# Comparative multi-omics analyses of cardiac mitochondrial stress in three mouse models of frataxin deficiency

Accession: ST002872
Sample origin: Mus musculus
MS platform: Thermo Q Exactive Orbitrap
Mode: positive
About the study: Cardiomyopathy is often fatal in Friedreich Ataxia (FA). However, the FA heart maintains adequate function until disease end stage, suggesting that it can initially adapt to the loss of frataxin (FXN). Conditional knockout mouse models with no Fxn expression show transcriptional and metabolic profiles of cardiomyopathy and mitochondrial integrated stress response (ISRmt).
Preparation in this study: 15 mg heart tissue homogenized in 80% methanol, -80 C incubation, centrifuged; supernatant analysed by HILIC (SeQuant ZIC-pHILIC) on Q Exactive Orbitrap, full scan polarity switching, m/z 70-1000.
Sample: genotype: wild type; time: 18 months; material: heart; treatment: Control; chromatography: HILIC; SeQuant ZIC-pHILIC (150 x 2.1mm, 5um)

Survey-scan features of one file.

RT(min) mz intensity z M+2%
7.39 186.124 1.5e5 - -
7.39 270.131 1.3e5 1 -
7.39 255.118 1.2e5 - -
7.39 126.066 4.2e4 - -
7.39 149.071 3.4e4 - -
7.39 133.099 3.1e4 - -
7.39 685.202 3.0e4 - -
7.39 112.076 2.9e4 - -
7.39 274.144 2.5e4 - -
7.39 257.116 2.4e4 - -
7.41 277.100 1.1e5 - -
7.41 176.066 1.0e5 - -
7.41 236.074 4.1e4 - -
7.41 216.058 2.9e4 - -
7.41 185.059 2.6e4 - -
7.41 176.119 2.5e4 - -
7.41 106.046 2.3e4 - -
7.43 318.077 7.3e4 - -
7.43 83.063 3.3e4 - -
7.43 258.068 2.9e4 - -
7.43 177.125 2.7e4 - -
7.43 160.097 2.3e4 - -
7.43 400.080 2.2e4 - -
7.48 212.128 3.1e5 1 -
7.48 206.040 9.8e4 - -
7.48 130.050 8.7e4 - -
7.48 144.065 4.8e4 - -
7.48 266.048 2.6e4 - -
7.50 151.086 2.3e5 1 -
7.50 186.995 3.7e4 - -
7.50 123.092 2.5e4 - -
7.50 207.124 2.3e4 - -
7.56 144.927 7.5e4 - -
7.56 222.005 5.1e4 - -
7.56 174.112 4.0e4 - -
7.56 249.001 3.6e4 - -
7.56 245.185 3.6e4 - -
7.56 286.996 2.9e4 - -
7.56 193.002 2.3e4 - -
7.59 329.006 8.1e4 1 -
7.59 211.996 6.1e4 - -
7.59 316.067 3.4e4 - -
7.59 270.965 2.2e4 - -
7.61 168.946 4.4e4 - -
7.61 248.005 2.8e4 - -
7.63 150.112 9.2e4 - -
7.65 162.112 3.4e5 1 13
7.65 88.112 3.4e4 - -
7.65 138.060 2.8e4 - -
7.67 275.160 2.3e4 - -
7.70 196.108 1.7e5 1 -
7.70 176.011 4.3e4 - -
7.70 287.087 2.8e4 - -
7.70 348.078 2.4e4 - -
7.72 160.037 1.8e5 1 -
7.72 249.061 1.3e5 1 -
7.72 118.065 3.7e4 - -
7.72 309.069 2.6e4 - -
7.72 214.064 2.5e4 - -
7.74 146.060 8.3e4 - -
7.74 113.107 5.4e4 - -
7.74 144.081 5.2e4 - -
7.74 180.079 3.4e4 - -
7.74 159.100 3.4e4 - -
7.74 150.077 2.9e4 - -
7.74 326.083 2.4e4 - -
7.76 302.145 1.5e5 1 -
7.76 282.048 1.2e5 1 -
7.76 292.175 1.2e5 1 -
7.76 151.058 4.6e4 - -
7.76 487.178 4.2e4 - -
7.76 365.127 3.7e4 - -
7.76 270.148 3.3e4 - -
7.76 103.123 3.1e4 - -
7.76 242.007 3.0e4 - -
7.76 509.160 2.7e4 - -
7.76 135.091 2.4e4 - -
7.76 273.075 2.2e4 - -
7.78 282.119 3.2e5 1 -
7.78 159.092 2.2e5 - -
7.78 104.053 1.7e5 - -
7.78 138.091 1.5e5 1 -
7.78 254.030 1.3e5 1 15
7.78 232.048 1.2e5 - -
7.78 79.029 1.2e5 - -
7.78 234.014 3.7e4 - -
7.78 343.060 3.3e4 - -
7.78 477.162 2.7e4 - -
7.78 295.057 2.5e4 - -
7.78 151.056 2.3e4 - -
7.80 220.118 3.1e5 1 6
7.80 194.022 2.0e5 - -
7.80 148.043 8.6e4 - -
7.80 336.033 5.4e4 - -
7.80 125.107 4.9e4 - -
7.80 158.118 4.3e4 - -
7.80 262.068 4.0e4 - -
7.80 367.143 2.9e4 - -
7.83 148.133 3.4e4 - -
7.83 276.025 3.0e4 - -
7.83 144.138 2.2e4 - -
7.85 224.113 1.6e5 1 -
7.85 223.996 1.2e5 - -
7.85 202.014 6.2e4 - -
7.85 190.012 2.4e4 - -
7.87 174.039 8.4e4 - -
7.89 148.060 4.2e4 - -
7.89 134.117 3.0e4 - -
7.91 123.079 2.7e4 - -
7.94 166.107 9.9e4 - -
7.94 152.057 8.7e4 - -
7.94 166.097 7.5e4 - -
7.94 168.065 2.9e4 - -
7.94 132.138 2.5e4 - -
7.94 229.173 2.3e4 - -
7.96 203.103 2.7e4 - -
7.98 129.102 1.1e5 - -
7.98 118.122 2.7e4 - -
8.00 75.100 2.7e4 - -
8.02 166.072 4.1e4 - -
8.02 120.055 4.0e4 - -
8.02 100.039 3.4e4 - -
8.02 235.004 3.2e4 - -
8.02 109.076 3.0e4 - -
8.02 187.127 2.2e4 - -
8.04 188.054 5.8e4 - -
8.04 188.128 5.7e4 - -
8.04 195.122 4.5e4 - -
8.04 227.086 3.6e4 - -
8.04 330.059 3.5e4 - -
8.04 117.066 3.2e4 - -
8.04 238.035 2.5e4 - -
8.06 160.133 1.9e5 1 -
8.06 236.038 1.8e5 - -
8.06 217.118 7.0e4 - -
8.06 194.084 6.9e4 - -
8.06 198.123 5.1e4 - -
8.06 261.120 3.2e4 - -
8.06 359.017 3.1e4 - -
8.06 152.082 2.5e4 - -
8.08 182.117 3.5e5 1 -
8.08 187.108 2.7e5 1 -
8.08 148.097 1.9e5 1 -
8.08 257.074 1.9e5 1 -
8.08 144.102 1.7e5 - -
8.08 135.003 1.2e5 - -
8.08 180.105 1.1e5 - -
8.08 277.014 9.3e4 - -
8.08 132.077 6.7e4 - -
8.08 177.125 5.7e4 - -
8.08 307.024 4.1e4 - -
8.08 223.031 3.2e4 - -
8.08 168.123 2.7e4 - -
8.08 161.107 2.2e4 - -
8.08 235.092 2.2e4 - -
8.11 88.076 2.9e5 - -
8.11 172.116 6.9e4 - -
8.11 146.980 5.4e4 - -
8.11 224.128 4.6e4 - -
8.11 273.048 4.2e4 - -
8.11 198.110 2.6e4 - -
8.11 141.102 2.4e4 - -
8.11 400.244 2.3e4 - -
8.11 305.162 2.2e4 - -
8.13 190.107 9.1e4 - -
8.13 151.096 6.8e4 - -
8.13 195.011 3.7e4 - -
8.13 362.085 3.5e4 - -
8.15 146.165 8.8e4 - -
8.15 169.097 2.7e4 - -
8.15 216.993 2.3e4 - -
8.17 246.094 2.7e5 1 -
8.17 224.113 1.1e5 - -
8.17 155.081 6.9e4 - -
8.17 227.060 2.2e4 - -
8.17 262.069 2.2e4 - -
8.17 140.082 2.2e4 - -
8.19 112.087 2.1e5 - -
8.19 144.982 1.2e5 - -
8.19 94.065 5.9e4 - -
8.19 252.144 5.7e4 - -
8.19 139.086 3.3e4 - -
8.19 185.092 2.3e4 - -
8.21 393.297 4.8e4 - -
8.21 153.066 3.3e4 - -
8.21 128.082 3.2e4 - -
8.21 131.081 3.1e4 - -
8.23 206.046 1.3e5 - -
8.23 213.123 1.1e5 - -
8.23 111.055 1.1e5 - -
8.23 103.086 1.0e5 - -
8.23 228.027 7.4e4 - -
8.23 137.071 6.5e4 - -
8.23 249.082 4.5e4 - -
8.23 83.063 2.7e4 - -
8.23 271.063 2.7e4 - -
8.23 112.039 2.4e4 - -
8.25 152.070 9.1e4 - -
8.25 304.061 8.1e4 1 -
8.25 244.053 3.0e4 - -
